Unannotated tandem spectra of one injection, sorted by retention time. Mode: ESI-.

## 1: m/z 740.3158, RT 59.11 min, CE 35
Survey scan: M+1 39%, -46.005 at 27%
# +++ > 50 %
696.4734, 722.2885
# ++ 15–50 %
678.4600, 467.2259, 254.1004
# + ≤ 15 %
611.3486, 272.1678, 567.4395, 423.3546, 704.3024

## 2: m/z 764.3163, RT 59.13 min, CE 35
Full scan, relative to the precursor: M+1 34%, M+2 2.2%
# +++ > 50 %
506.2418, 507.2162
# + ≤ 15 %
488.2369, 747.3733, 489.2323, 746.3703, 256.1456, 472.3007, 721.5432, 454.2013

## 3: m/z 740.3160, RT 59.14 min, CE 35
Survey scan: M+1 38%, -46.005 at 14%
# +++ > 50 %
696.3971, 722.3438
# ++ 15–50 %
467.2543, 678.4946
# + ≤ 15 %
254.0741, 272.1825, 567.5034, 611.4037, 544.3619, 664.4027

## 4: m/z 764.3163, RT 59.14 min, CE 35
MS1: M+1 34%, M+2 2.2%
# +++ > 50 %
508.2370, 507.2531
# ++ 15–50 %
506.3463
# + ≤ 15 %
490.2927, 722.4690, 256.1659, 748.3445, 489.2728, 747.5001, 454.2639

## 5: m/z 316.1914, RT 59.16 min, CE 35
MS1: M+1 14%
# +++ > 50 %
219.1391, 233.2088
# + ≤ 15 %
221.1860, 298.1882, 288.3209, 164.0377, 203.1115, 260.1650

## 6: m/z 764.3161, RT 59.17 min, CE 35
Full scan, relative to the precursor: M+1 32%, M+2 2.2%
# +++ > 50 %
508.2513, 507.2489
# ++ 15–50 %
506.2653
# + ≤ 15 %
490.2437, 748.4821, 489.2874, 722.3926, 256.1065, 472.3060, 488.4207

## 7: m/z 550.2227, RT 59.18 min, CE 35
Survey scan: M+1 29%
# +++ > 50 %
306.0775
# + ≤ 15 %
532.3356, 272.1669, 506.3349, 254.0973, 472.3535, 541.2988, 288.2006, 434.1023, 316.1237

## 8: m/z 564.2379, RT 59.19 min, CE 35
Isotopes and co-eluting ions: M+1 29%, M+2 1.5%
# +++ > 50 %
521.3316
# ++ 15–50 %
538.4565, 519.2507, 254.0470, 271.0043, 306.1910, 269.9398, 469.3784, 547.4711, 179.1282

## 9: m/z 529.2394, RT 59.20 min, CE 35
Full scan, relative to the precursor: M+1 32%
# +++ > 50 %
483.3466, 485.3085
# ++ 15–50 %
294.2823, 341.7595, 407.3010, 470.4214, 499.0467, 511.6218, 484.1864, 293.1171

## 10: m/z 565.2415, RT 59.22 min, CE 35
# +++ > 50 %
521.3524, 271.1363
# ++ 15–50 %
547.5062, 272.1639, 421.3595, 433.2642, 469.3640, 479.3017, 307.1648, 269.0736

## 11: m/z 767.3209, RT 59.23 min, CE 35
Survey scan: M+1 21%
# +++ > 50 %
509.2429, 508.2659
# ++ 15–50 %
507.2315, 749.2216, 506.1870
# + ≤ 15 %
491.3593, 490.2012, 723.2951, 256.2996, 489.1939

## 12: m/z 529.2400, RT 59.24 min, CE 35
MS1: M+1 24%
# +++ > 50 %
511.2132, 485.2781, 510.4326, 493.3856
# ++ 15–50 %
471.0910, 365.3065, 457.7109, 453.2832, 205.1063, 483.3962

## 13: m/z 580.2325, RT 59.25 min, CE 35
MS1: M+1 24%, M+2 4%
# +++ > 50 %
272.1064, 306.1875, 562.3030, 307.1584
# ++ 15–50 %
254.1048, 304.1741, 428.2379
# + ≤ 15 %
210.0211, 451.1722, 536.0814

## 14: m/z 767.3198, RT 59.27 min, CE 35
# +++ > 50 %
508.2585, 509.2233
# ++ 15–50 %
507.3854
# + ≤ 15 %
749.3384, 491.2767, 723.3293, 490.2295, 506.2461, 256.1444, 473.3024

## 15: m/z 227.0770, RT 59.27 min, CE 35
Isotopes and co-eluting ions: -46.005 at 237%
# +++ > 50 %
181.1075
# + ≤ 15 %
183.0738, 208.9953, 207.1396

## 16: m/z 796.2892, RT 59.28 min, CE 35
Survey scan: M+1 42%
# +++ > 50 %
778.3127, 504.1956
# ++ 15–50 %
486.2346, 667.3478, 752.2684, 744.1378
# + ≤ 15 %
538.1376, 762.4467, 764.3758, 520.2166

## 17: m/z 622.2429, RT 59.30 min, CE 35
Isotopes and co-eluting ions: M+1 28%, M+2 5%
# +++ > 50 %
306.1547
# ++ 15–50 %
604.3342, 460.1677, 458.9954, 579.4722, 434.8359, 452.0562, 484.4509, 272.2203
# + ≤ 15 %
399.2502

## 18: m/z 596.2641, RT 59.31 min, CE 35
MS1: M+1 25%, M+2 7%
# +++ > 50 %
565.3664, 272.0814
# ++ 15–50 %
564.4819, 306.1141, 254.1472, 272.9905, 324.2346, 323.2593, 579.2155, 255.1538

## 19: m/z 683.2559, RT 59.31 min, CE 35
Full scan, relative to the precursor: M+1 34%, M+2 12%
# +++ > 50 %
639.4529
# + ≤ 15 %
665.1135, 638.8345, 306.0032, 468.1000, 496.8535, 254.1613, 451.1642, 272.2288, 554.3361

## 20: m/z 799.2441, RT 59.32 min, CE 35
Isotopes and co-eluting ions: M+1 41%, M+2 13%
# +++ > 50 %
780.3680, 504.1900, 547.2830
# ++ 15–50 %
415.0511, 486.2917, 739.2509, 339.2381, 505.2521, 781.4663, 271.2104

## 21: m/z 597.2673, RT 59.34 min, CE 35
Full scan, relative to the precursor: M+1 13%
# +++ > 50 %
565.2575, 272.0721, 564.2288
# ++ 15–50 %
254.1011, 306.2196, 273.1774, 324.3085, 323.1931
# + ≤ 15 %
210.0968, 578.2899

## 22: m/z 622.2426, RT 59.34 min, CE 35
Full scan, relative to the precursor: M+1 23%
# +++ > 50 %
306.1525
# ++ 15–50 %
578.4274, 604.3985, 552.3047, 613.1876, 288.2659
# + ≤ 15 %
603.3409, 562.4931, 254.0836, 460.1111

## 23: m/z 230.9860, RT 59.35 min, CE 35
# +++ > 50 %
213.1497, 187.1881, 180.9822, 216.0227
# ++ 15–50 %
184.8142, 126.1378, 114.0976, 202.1836, 173.8769
# + ≤ 15 %
137.0051

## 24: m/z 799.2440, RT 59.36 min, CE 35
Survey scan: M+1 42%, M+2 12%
# +++ > 50 %
547.3290, 780.3633, 504.3032
# ++ 15–50 %
781.1837, 741.3180, 415.2621, 736.3055, 487.1727, 271.1075, 579.4286

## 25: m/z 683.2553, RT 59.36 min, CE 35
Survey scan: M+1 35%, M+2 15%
# +++ > 50 %
639.4017
# + ≤ 15 %
665.4525, 272.2249, 306.0736, 255.2090, 664.5649, 525.2656, 605.5854, 649.1266, 585.2973

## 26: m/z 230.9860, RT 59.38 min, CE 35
# +++ > 50 %
213.1134
# ++ 15–50 %
184.8666, 187.1280, 216.0943, 180.9383, 151.1119, 152.8747, 169.0981, 195.0019
# + ≤ 15 %
171.0591

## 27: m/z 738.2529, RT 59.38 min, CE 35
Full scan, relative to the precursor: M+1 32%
# +++ > 50 %
562.1862, 720.2363, 702.2957, 518.2418, 306.1072
# ++ 15–50 %
694.2703, 564.2269, 620.2672, 413.2695, 678.1584

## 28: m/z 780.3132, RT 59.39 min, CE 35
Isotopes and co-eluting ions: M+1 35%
# +++ > 50 %
522.2192
# + ≤ 15 %
504.2327, 762.4113, 736.2953, 470.2003, 486.2999, 393.2488, 488.4490

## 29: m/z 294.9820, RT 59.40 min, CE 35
# +++ > 50 %
230.9532
# + ≤ 15 %
279.1564

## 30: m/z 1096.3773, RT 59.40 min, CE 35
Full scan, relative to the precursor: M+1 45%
# +++ > 50 %
838.3197
# + ≤ 15 %
820.3888, 1052.2526, 804.3043, 1034.2334, 1078.2910, 504.3467, 786.1993, 709.6390

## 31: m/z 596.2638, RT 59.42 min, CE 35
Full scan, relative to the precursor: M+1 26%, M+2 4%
# +++ > 50 %
564.2838, 272.1858
# ++ 15–50 %
254.0855, 306.1859, 323.1613
# + ≤ 15 %
546.2815, 578.1768, 291.3326, 179.1060, 288.0943

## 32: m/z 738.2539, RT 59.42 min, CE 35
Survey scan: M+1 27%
# +++ > 50 %
720.2620, 562.1381, 702.2269
# ++ 15–50 %
306.1584, 413.3607, 694.3614, 518.3700, 638.3730
# + ≤ 15 %
620.2883, 676.3425

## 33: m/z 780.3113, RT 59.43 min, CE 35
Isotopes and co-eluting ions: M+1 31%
# +++ > 50 %
522.3000
# + ≤ 15 %
504.3030, 488.3428, 736.4348, 761.9379, 486.1623, 359.3235, 470.3962, 442.4199, 732.2822

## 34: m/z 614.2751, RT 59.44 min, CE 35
# +++ > 50 %
306.1718
# ++ 15–50 %
582.0918
# + ≤ 15 %
272.2872, 596.3687, 595.5735, 253.9388, 288.1431, 339.1265, 568.2737, 341.1284

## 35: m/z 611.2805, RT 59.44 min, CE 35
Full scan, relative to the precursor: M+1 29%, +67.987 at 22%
# +++ > 50 %
567.5889, 592.1768, 593.3635, 459.1602
# ++ 15–50 %
523.3560, 458.2045, 273.2186, 564.9788, 514.8201, 566.6993

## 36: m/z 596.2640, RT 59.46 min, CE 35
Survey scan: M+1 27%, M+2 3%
# +++ > 50 %
564.2266, 272.1651
# ++ 15–50 %
254.0587, 306.1055, 323.2126
# + ≤ 15 %
210.0667, 179.0181, 546.1777, 578.3289, 291.3051

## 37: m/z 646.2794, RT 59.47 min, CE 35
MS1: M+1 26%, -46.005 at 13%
# +++ > 50 %
272.1033
# ++ 15–50 %
373.2202, 254.1454
# + ≤ 15 %
602.2740, 628.2775, 306.1440, 210.1874, 517.3903, 527.3847, 557.8010

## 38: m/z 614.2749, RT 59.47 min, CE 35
# +++ > 50 %
306.1917
# ++ 15–50 %
582.3339
# + ≤ 15 %
254.1555, 596.2953, 272.2179, 595.5278, 288.1679, 597.6417, 340.3634, 273.3086

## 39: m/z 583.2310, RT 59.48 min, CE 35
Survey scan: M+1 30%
# +++ > 50 %
253.0507
# ++ 15–50 %
225.1157, 271.0530, 306.0988
# + ≤ 15 %
565.1622, 308.1404, 307.1631, 209.0942, 537.4011

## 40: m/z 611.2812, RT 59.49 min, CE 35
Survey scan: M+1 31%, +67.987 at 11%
# +++ > 50 %
592.3588, 435.3011, 273.2017, 566.6221, 523.2532, 564.8920, 573.3217
# ++ 15–50 %
177.0251, 593.3105, 417.4392

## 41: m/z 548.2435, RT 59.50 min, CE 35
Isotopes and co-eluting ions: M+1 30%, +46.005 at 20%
# +++ > 50 %
504.2791

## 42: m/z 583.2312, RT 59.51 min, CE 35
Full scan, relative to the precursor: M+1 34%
# +++ > 50 %
253.1251
# ++ 15–50 %
271.0032, 225.1494, 306.1511
# + ≤ 15 %
565.2357, 307.1567, 537.3870, 208.9609, 508.3378, 539.0431

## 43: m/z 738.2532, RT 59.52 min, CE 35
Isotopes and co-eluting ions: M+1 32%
# +++ > 50 %
721.2274, 563.1967, 703.3694, 695.4195
# ++ 15–50 %
562.2277, 677.2225, 641.2701, 447.1193, 306.1204, 519.3210

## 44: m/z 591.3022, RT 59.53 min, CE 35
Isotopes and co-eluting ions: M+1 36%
# +++ > 50 %
545.3899
# + ≤ 15 %
547.4610, 575.8622, 573.4078, 419.3669, 371.0922, 459.5235, 519.4741, 475.7726, 574.3078

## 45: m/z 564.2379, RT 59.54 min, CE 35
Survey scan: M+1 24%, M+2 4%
# +++ > 50 %
270.2093, 269.2818, 306.0613
# ++ 15–50 %
272.1646, 432.3019, 254.0436, 546.2282, 431.3203
# + ≤ 15 %
486.3643, 291.1446

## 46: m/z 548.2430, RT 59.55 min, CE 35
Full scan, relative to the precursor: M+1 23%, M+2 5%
# +++ > 50 %
504.3610
# + ≤ 15 %
470.4807

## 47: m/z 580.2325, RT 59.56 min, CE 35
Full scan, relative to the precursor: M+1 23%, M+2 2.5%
# +++ > 50 %
306.0732, 307.1091
# ++ 15–50 %
272.1337, 253.0637
# + ≤ 15 %
273.1149, 254.1935, 563.3611, 562.3616, 304.1427, 288.0346

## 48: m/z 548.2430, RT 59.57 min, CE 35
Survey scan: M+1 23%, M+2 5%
# +++ > 50 %
505.2830

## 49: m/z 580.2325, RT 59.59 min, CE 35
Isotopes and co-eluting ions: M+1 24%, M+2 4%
# +++ > 50 %
306.1446, 307.0812
# ++ 15–50 %
272.1783, 253.1152, 254.1301, 562.4039
# + ≤ 15 %
563.4323, 308.2159, 273.1104, 288.0254

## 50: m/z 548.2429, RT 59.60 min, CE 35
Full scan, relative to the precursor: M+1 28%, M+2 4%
# +++ > 50 %
505.2191
# + ≤ 15 %
505.8528

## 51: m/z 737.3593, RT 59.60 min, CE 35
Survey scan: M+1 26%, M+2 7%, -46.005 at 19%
# +++ > 50 %
719.6883, 479.2539, 693.4920, 403.0606
# ++ 15–50 %
641.4915, 677.1315, 705.5024, 691.3386, 591.1161, 447.4453

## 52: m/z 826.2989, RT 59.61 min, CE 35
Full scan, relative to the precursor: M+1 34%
# +++ > 50 %
808.3823, 794.4044, 782.3723
# ++ 15–50 %
504.2118, 776.2551, 486.2946, 254.0951, 697.0608, 750.4664
# + ≤ 15 %
452.2775

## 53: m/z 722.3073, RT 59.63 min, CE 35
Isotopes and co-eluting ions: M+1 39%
# +++ > 50 %
306.2350, 704.4129, 678.5245
# ++ 15–50 %
642.4509, 255.2514, 600.0505, 636.6564, 660.3292, 703.3661
# + ≤ 15 %
448.0996

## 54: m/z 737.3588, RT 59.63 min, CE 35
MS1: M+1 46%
# +++ > 50 %
479.1801, 693.3096
# ++ 15–50 %
350.1057, 705.1068, 719.2621, 327.2919, 608.2371
# + ≤ 15 %
403.3582, 728.2804, 663.4622

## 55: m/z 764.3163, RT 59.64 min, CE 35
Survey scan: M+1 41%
# +++ > 50 %
506.3011
# + ≤ 15 %
488.1870, 256.1858, 746.4415, 454.1027, 720.2350

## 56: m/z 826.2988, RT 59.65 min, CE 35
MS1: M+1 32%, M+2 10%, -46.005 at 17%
# +++ > 50 %
808.3261, 794.4999
# ++ 15–50 %
776.3416, 504.1338, 793.8895, 782.3655, 697.4041, 665.1564, 452.2722, 764.4540

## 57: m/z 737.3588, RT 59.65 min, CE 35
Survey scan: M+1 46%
# +++ > 50 %
562.0572, 518.2949
# ++ 15–50 %
720.2154, 306.1634
# + ≤ 15 %
694.2459, 564.5273, 484.2864, 702.3776, 479.7135, 678.3650

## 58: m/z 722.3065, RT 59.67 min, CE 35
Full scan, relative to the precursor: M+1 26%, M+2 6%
# +++ > 50 %
306.0695, 678.4745
# ++ 15–50 %
703.9435, 704.6620
# + ≤ 15 %
272.0268, 253.8698, 692.5239, 606.4779, 316.9995, 512.3336

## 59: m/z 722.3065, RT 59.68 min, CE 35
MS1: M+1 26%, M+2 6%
# +++ > 50 %
705.3951, 306.2604, 678.8925, 679.5289
# ++ 15–50 %
272.1858, 663.3511, 637.5696, 561.4645, 643.5141, 632.5891

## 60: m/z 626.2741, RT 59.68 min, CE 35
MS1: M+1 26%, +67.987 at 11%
# +++ > 50 %
353.3707
# ++ 15–50 %
272.1032
# + ≤ 15 %
563.3740, 608.3712, 607.6794, 209.9126, 562.5728, 497.4167

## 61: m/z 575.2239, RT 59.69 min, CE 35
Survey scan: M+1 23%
# +++ > 50 %
401.3082
# + ≤ 15 %
531.1487, 357.3036

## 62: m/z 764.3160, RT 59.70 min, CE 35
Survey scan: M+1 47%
# +++ > 50 %
506.3346
# + ≤ 15 %
488.2881, 746.1439, 720.5019, 472.1542, 256.1314, 445.2717

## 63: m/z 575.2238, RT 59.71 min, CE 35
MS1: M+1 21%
# +++ > 50 %
401.2141
# + ≤ 15 %
531.2139, 357.2755, 557.1995

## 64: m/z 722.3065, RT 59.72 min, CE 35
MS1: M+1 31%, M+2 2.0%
# +++ > 50 %
679.3243, 705.3993, 306.1334
# ++ 15–50 %
575.6294
# + ≤ 15 %
704.7127, 597.1418, 660.1686, 686.6236, 672.0429, 687.5803

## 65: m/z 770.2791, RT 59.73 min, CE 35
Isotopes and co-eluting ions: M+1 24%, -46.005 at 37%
# +++ > 50 %
738.3720, 306.1474, 752.3501
# ++ 15–50 %
564.4727, 708.3552, 726.3162, 709.7041, 307.2246, 624.1479, 403.4432

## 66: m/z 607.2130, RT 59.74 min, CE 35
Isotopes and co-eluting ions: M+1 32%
# +++ > 50 %
269.0434, 563.4233, 564.4440
# ++ 15–50 %
589.3481, 547.1558, 270.1267, 565.4030, 271.0138, 459.3439, 562.2734

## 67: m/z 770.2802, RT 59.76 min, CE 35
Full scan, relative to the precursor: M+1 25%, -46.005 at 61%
# +++ > 50 %
752.3541, 306.0596, 564.3881
# ++ 15–50 %
738.2581, 720.3533, 734.2148, 708.4718, 694.4313, 551.8336
# + ≤ 15 %
404.3912

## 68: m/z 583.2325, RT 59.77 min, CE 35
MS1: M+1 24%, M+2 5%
# +++ > 50 %
253.0732
# ++ 15–50 %
254.0959, 271.0463, 225.1084
# + ≤ 15 %
566.2916, 272.0852, 565.2286, 526.4241, 308.0818, 226.1071

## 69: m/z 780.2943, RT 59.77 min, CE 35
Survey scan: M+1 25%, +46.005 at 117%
# +++ > 50 %
762.4688, 504.2271, 486.2461
# ++ 15–50 %
746.4343, 728.4636, 522.3568, 761.7618, 442.1945
# + ≤ 15 %
617.4023, 530.2578

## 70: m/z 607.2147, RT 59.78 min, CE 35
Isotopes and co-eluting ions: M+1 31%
# +++ > 50 %
563.3676
# ++ 15–50 %
589.0715, 547.1763, 565.2210, 269.2184, 474.3366, 270.1361, 312.7161, 515.6946, 475.1522

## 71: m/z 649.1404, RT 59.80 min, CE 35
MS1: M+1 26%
# +++ > 50 %
605.2915
# + ≤ 15 %
630.4898, 272.2885, 421.1212, 603.3158, 602.3677, 575.3887, 550.7941, 375.1865, 405.3961

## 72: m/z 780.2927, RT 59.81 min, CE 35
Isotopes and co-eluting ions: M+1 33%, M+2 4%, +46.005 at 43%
# +++ > 50 %
762.3268, 504.2390, 486.2767
# ++ 15–50 %
746.3010, 728.3284, 651.4158, 617.4138
# + ≤ 15 %
442.2617, 460.2527, 417.3136

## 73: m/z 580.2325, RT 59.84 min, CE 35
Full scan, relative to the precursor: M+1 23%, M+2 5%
# +++ > 50 %
306.1921, 272.0210, 304.0827, 254.1191
# ++ 15–50 %
322.1193, 386.4744, 536.1632, 562.3443, 428.3006, 179.0546

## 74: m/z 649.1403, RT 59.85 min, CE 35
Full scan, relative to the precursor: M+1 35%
# +++ > 50 %
605.2359
# + ≤ 15 %
272.1443, 580.6224, 519.3920, 602.5628, 631.3782, 616.3234, 588.8904, 604.3250, 560.3807

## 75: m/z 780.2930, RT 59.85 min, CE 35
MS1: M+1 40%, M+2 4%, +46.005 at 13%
# +++ > 50 %
763.3297, 504.2736
# ++ 15–50 %
505.2598, 486.2640, 747.4927, 762.3228, 487.2937, 746.4490, 729.3772, 651.3569

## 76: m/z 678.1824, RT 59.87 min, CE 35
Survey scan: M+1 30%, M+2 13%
# +++ > 50 %
303.1826, 420.2331
# ++ 15–50 %
306.1080, 374.1735, 660.3587, 223.1980
# + ≤ 15 %
402.1731, 634.4197, 385.9778, 272.2855

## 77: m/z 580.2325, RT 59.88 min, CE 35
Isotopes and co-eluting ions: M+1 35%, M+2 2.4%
# +++ > 50 %
272.1544, 306.1233, 254.2208, 307.1771, 562.2538
# ++ 15–50 %
304.0883, 536.2350, 210.0231, 450.9857, 561.4086

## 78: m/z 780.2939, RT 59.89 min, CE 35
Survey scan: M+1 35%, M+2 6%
# +++ > 50 %
763.3391, 504.2700, 762.3434, 486.1879, 505.2183
# ++ 15–50 %
487.2303, 746.3798, 747.3900, 729.4905, 618.3744

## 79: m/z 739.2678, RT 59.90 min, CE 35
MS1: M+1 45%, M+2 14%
# +++ > 50 %
721.2881, 447.2477
# ++ 15–50 %
466.3225, 403.4138, 705.3123, 481.2350, 429.2440, 465.2684, 413.1984, 318.2144

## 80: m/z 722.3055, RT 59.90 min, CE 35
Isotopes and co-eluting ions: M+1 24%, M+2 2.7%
# +++ > 50 %
548.2771, 688.3428, 706.4196
# ++ 15–50 %
465.2223, 705.5215, 272.1855, 306.1185, 676.2703
# + ≤ 15 %
254.0700, 646.3227

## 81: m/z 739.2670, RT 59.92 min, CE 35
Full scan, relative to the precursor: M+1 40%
# +++ > 50 %
447.2156, 721.3785
# ++ 15–50 %
705.3941, 403.2326, 369.2664, 429.1966, 481.1431, 466.2436, 695.3983, 351.1894

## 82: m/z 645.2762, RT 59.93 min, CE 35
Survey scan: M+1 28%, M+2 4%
# +++ > 50 %
601.4162

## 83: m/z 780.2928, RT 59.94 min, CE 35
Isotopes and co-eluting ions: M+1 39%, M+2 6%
# +++ > 50 %
764.3963, 763.3476, 504.2604
# ++ 15–50 %
506.2250, 505.2572, 486.2145, 488.2864, 748.3785, 747.3958, 730.4254

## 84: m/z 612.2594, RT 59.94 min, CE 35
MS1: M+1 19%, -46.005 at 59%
# +++ > 50 %
580.2205, 304.1682
# ++ 15–50 %
272.1735
# + ≤ 15 %
594.3796, 306.0766, 321.3388, 253.9726, 550.4048, 484.3533, 593.4296

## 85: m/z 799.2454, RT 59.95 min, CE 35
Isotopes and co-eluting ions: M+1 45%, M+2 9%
# +++ > 50 %
504.2403, 780.2183
# ++ 15–50 %
781.3013, 486.2870, 741.4312, 487.4738, 754.4465, 739.1340, 339.2315, 538.3257

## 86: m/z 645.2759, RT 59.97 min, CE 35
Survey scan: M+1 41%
# +++ > 50 %
601.3787
# + ≤ 15 %
581.0213

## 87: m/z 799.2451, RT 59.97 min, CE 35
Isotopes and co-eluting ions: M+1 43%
# +++ > 50 %
780.4243, 504.2274, 781.3422
# ++ 15–50 %
486.2276, 506.2402, 375.2924, 339.1593, 505.2455, 764.3863, 669.2876

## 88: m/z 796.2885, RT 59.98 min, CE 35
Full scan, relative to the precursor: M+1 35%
# +++ > 50 %
504.2496, 778.3804
# ++ 15–50 %
486.2712, 762.2497, 777.6505, 752.3585, 536.1682, 452.0942, 375.1765
# + ≤ 15 %
417.2838

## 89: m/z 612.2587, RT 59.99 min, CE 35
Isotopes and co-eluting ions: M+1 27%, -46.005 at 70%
# +++ > 50 %
304.0529, 580.3494, 272.2224
# ++ 15–50 %
593.9939
# + ≤ 15 %
579.6102, 321.3859, 254.1642, 289.3092, 594.6099, 562.1940

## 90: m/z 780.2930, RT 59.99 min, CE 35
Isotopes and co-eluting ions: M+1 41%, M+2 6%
# +++ > 50 %
764.3799, 504.1706, 524.2806, 763.3464
# ++ 15–50 %
505.2029, 486.1962, 523.2375, 487.3512, 748.4109, 506.2565

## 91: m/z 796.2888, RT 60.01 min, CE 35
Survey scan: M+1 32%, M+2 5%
# +++ > 50 %
504.2983, 778.3051
# ++ 15–50 %
486.3010, 667.4033, 744.4268, 762.4487, 375.2127, 470.2576
# + ≤ 15 %
777.5889, 752.3977

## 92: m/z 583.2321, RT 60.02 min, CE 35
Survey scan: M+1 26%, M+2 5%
# +++ > 50 %
253.1329
# ++ 15–50 %
271.1599, 225.0190
# + ≤ 15 %
305.9977, 565.2730, 564.5735, 273.1802, 254.1734, 272.2026, 353.3708

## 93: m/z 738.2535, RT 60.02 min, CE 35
# +++ > 50 %
465.2452, 720.2148
# ++ 15–50 %
562.2370, 306.1980, 518.3048
# + ≤ 15 %
564.3715, 694.3112, 702.3822, 676.1422, 609.4988

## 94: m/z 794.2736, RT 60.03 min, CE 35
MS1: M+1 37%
# +++ > 50 %
504.3169, 750.3637, 776.3631
# ++ 15–50 %
665.3568, 486.2367, 760.4941, 323.1570, 452.1588
# + ≤ 15 %
732.4620, 375.3456

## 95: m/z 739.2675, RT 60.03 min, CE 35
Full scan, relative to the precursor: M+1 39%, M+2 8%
# +++ > 50 %
722.3614, 447.3065, 706.3974
# ++ 15–50 %
564.2492, 448.3018, 403.4812, 466.5223, 467.3684, 482.3475, 291.1240

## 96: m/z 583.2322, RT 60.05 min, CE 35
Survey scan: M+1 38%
# +++ > 50 %
253.1142
# ++ 15–50 %
271.1318, 225.1560
# + ≤ 15 %
565.2559, 272.2341, 306.1536, 209.0042, 254.1254, 539.3745, 178.0764

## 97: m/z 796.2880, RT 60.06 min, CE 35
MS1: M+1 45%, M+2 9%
# +++ > 50 %
504.2380, 779.3875, 778.3092
# ++ 15–50 %
486.2231, 505.2443, 745.3694, 375.2558, 763.3249, 487.2120, 744.4361

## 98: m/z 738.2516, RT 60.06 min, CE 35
# +++ > 50 %
720.3118, 465.3578, 562.0919
# ++ 15–50 %
518.1882, 306.1084, 564.2386, 694.0548, 702.3422, 676.4039
# + ≤ 15 %
620.3144

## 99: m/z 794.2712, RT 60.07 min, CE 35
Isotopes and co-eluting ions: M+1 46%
# +++ > 50 %
750.3322, 776.2095, 504.3140
# ++ 15–50 %
486.1778, 536.3097, 390.3630, 665.4885, 323.1461, 341.2573, 375.2316

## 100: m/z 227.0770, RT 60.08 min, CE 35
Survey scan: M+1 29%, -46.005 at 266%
# +++ > 50 %
180.9772
# + ≤ 15 %
211.1243, 183.1328, 207.0634, 209.0096, 165.0649

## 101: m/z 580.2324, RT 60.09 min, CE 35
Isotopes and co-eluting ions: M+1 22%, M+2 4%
# +++ > 50 %
272.1089, 307.1679
# ++ 15–50 %
254.0730, 562.2911, 563.2670, 273.1017, 179.0102, 306.1432, 252.9680, 434.2059

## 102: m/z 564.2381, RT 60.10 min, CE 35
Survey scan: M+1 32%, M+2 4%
# +++ > 50 %
272.1628, 546.2248, 270.1707, 269.1991
# ++ 15–50 %
254.1422, 486.3580, 530.3648, 432.2704, 306.2375, 291.3531

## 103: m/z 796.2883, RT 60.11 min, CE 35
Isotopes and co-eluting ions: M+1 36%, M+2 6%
# +++ > 50 %
504.2291, 778.3608
# ++ 15–50 %
486.2342, 762.3942, 779.3339, 375.2542, 744.3044, 667.4258, 745.3678, 505.2758

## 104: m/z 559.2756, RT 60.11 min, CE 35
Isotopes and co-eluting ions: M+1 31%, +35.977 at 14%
# +++ > 50 %
541.4439, 515.2896
# ++ 15–50 %
383.4135, 513.4129, 499.2278
# + ≤ 15 %
437.0408, 479.4582, 253.2302, 497.4097, 329.3736

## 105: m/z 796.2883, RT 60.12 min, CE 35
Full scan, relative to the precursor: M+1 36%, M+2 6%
# +++ > 50 %
779.3080, 504.2130, 505.1959, 780.3032
# ++ 15–50 %
763.4047, 375.1475, 486.2127, 764.2838, 506.2410, 746.2732

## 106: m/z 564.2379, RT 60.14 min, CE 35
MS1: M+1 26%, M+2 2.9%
# +++ > 50 %
272.0980, 270.2097
# ++ 15–50 %
254.1769, 306.1642, 269.1234, 546.1435, 291.1268, 530.3535
# + ≤ 15 %
210.0883, 432.2808

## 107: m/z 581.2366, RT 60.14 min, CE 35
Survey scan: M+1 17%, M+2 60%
# +++ > 50 %
272.2122, 307.1838, 254.0575
# ++ 15–50 %
253.0271, 306.0071, 308.2780, 255.1213, 273.1686, 563.4716, 562.7964

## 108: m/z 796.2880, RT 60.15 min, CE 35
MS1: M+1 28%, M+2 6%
# +++ > 50 %
780.3192, 504.2047, 779.2841, 505.2605
# ++ 15–50 %
763.4075, 375.2549, 745.4166, 486.2409, 764.3984, 487.2256

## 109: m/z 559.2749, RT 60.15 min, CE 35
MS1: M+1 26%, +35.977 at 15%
# +++ > 50 %
541.4500
# ++ 15–50 %
383.3913, 499.3513, 515.4992, 513.3601
# + ≤ 15 %
539.4651, 476.3965, 535.7262, 439.0678, 479.3173

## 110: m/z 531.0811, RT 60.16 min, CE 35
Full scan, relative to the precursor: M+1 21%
# +++ > 50 %
487.1584
# ++ 15–50 %
445.2192
# + ≤ 15 %
513.0446, 484.3930, 283.1322

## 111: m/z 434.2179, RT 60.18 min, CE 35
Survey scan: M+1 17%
# +++ > 50 %
316.1970
# ++ 15–50 %
415.3491
# + ≤ 15 %
339.2814, 270.0664, 296.2352, 397.3763, 340.1824, 416.3577, 271.0098, 239.1399

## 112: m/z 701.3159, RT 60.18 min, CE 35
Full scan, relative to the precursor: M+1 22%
# +++ > 50 %
657.2612, 683.2760
# ++ 15–50 %
653.4179, 615.2973, 665.1388, 445.3245, 671.5414, 351.1987, 669.3923, 605.4875

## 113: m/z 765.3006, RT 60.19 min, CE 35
# +++ > 50 %
507.2377
# ++ 15–50 %
489.2740
# + ≤ 15 %
378.1978, 747.2940, 455.2547, 344.2163, 473.2907, 257.0830, 239.1125

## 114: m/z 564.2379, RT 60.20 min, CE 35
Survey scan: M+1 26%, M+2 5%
# +++ > 50 %
272.1552, 254.0954, 273.1309, 547.2708
# ++ 15–50 %
291.3149, 521.4758, 469.1556, 417.2203, 254.9765, 269.0851

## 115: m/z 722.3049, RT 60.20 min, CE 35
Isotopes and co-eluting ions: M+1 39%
# +++ > 50 %
306.2179, 704.4026, 449.4262, 678.6199
# ++ 15–50 %
593.4305, 686.5601, 448.6724, 659.5002, 594.4710, 676.2183

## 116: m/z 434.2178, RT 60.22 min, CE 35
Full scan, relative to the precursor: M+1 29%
# +++ > 50 %
316.2644
# ++ 15–50 %
415.3020, 339.2512
# + ≤ 15 %
270.2621, 416.2569, 296.3268, 397.4099, 364.3387, 398.3580, 281.3303

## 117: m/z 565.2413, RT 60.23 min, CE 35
# +++ > 50 %
272.0814
# ++ 15–50 %
273.1164, 254.1137, 255.0954, 547.3483, 521.2542, 469.4258, 292.2907, 291.2177, 269.1177

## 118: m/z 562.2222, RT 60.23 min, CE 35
# +++ > 50 %
272.1052, 484.3649
# ++ 15–50 %
254.0090, 518.2845, 544.2591, 269.2399, 179.0177, 440.3509
# + ≤ 15 %
289.2212, 409.3470

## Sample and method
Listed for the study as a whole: Petroselinum crispum, blank sample
Mass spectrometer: LTQ-FT (Thermo Fisher Scientific)
This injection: cultivar: Paramount; organism: Petroselinum crispum; tissue: root; treatment: cultivation shelf grown
Study: LC-MS analysis of parsley
Accession: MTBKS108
